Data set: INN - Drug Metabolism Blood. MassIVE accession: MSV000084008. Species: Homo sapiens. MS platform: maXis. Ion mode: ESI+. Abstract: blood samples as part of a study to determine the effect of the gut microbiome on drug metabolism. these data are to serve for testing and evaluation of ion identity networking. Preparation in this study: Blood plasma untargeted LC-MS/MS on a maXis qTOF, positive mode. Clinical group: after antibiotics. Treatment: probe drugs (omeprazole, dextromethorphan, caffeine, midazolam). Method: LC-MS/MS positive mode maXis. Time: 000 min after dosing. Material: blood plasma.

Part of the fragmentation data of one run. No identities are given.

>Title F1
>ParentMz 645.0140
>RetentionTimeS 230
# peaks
645.0120|100%
520.9778|58%
486.9766|53%
485.2170|62%
470.2783|53%
457.8519|57%
371.7872|57%
355.0642|70%
222.8807|57%
174.8772|52%

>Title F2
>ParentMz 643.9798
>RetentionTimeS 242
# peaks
642.0095|70%
553.0121|63%
525.2032|45%
506.8062|49%
463.8018|45%
438.1912|100%
437.1981|79%
385.9028|51%
351.7224|45%
143.0616|56%

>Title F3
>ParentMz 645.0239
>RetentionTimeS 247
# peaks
645.0173|100%
615.0233|59%
568.2654|71%
540.8403|50%
452.8541|83%
442.7764|55%
403.2371|48%
378.8671|55%
303.0261|57%
281.0040|50%

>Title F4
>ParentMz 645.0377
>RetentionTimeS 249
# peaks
643.3340|67%
630.9845|69%
545.1693|67%
534.0090|69%
480.7879|98%
350.1403|100%
290.8534|83%
283.0271|83%
135.0020|83%
80.9457|67%

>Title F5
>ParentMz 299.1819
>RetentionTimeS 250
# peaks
299.1803|100%
297.2400|13%
275.1705|11%
264.1702|8%
256.9277|7%
251.1812|9%
226.1305|8%
216.9079|9%
198.1076|4%
151.1427|8%

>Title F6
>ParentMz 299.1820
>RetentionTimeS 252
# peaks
299.1816|100%
297.0723|3%
253.1737|11%

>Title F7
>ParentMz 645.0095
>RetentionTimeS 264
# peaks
645.0187|100%
643.3308|22%
562.0408|40%
529.1300|26%
331.0388|21%
319.1812|26%
285.9304|26%
278.8573|23%
264.9324|31%
158.9031|26%

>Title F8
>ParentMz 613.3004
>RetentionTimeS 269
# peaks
613.3079|46%
611.2891|20%
593.2646|9%
570.1924|9%
357.1648|12%
314.1594|13%
313.1511|100%
311.1347|11%
298.1396|9%
82.9446|9%

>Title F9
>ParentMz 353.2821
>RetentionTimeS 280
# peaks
349.3053|10%
332.3018|14%
331.3020|100%
313.2826|13%
285.1805|10%
230.1471|9%
195.0514|10%
125.1286|10%
115.0571|10%
111.0651|13%

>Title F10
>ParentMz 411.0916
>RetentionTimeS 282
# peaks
411.0900|100%
349.0241|5%
327.9573|5%
295.2598|7%
195.1331|8%
161.1331|7%
80.9446|7%

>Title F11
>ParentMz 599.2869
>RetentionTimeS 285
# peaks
434.3274|9%
345.2442|10%
342.7977|9%
314.1685|18%
314.1328|11%
313.1565|100%
299.1259|9%
287.0579|11%
242.1393|9%
133.0154|13%

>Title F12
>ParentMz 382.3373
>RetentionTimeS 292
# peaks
382.3394|100%
380.3581|25%
363.3145|22%
349.2817|12%
346.2358|18%
345.2294|13%
277.2152|13%
194.9268|27%
161.1076|22%
82.9445|14%
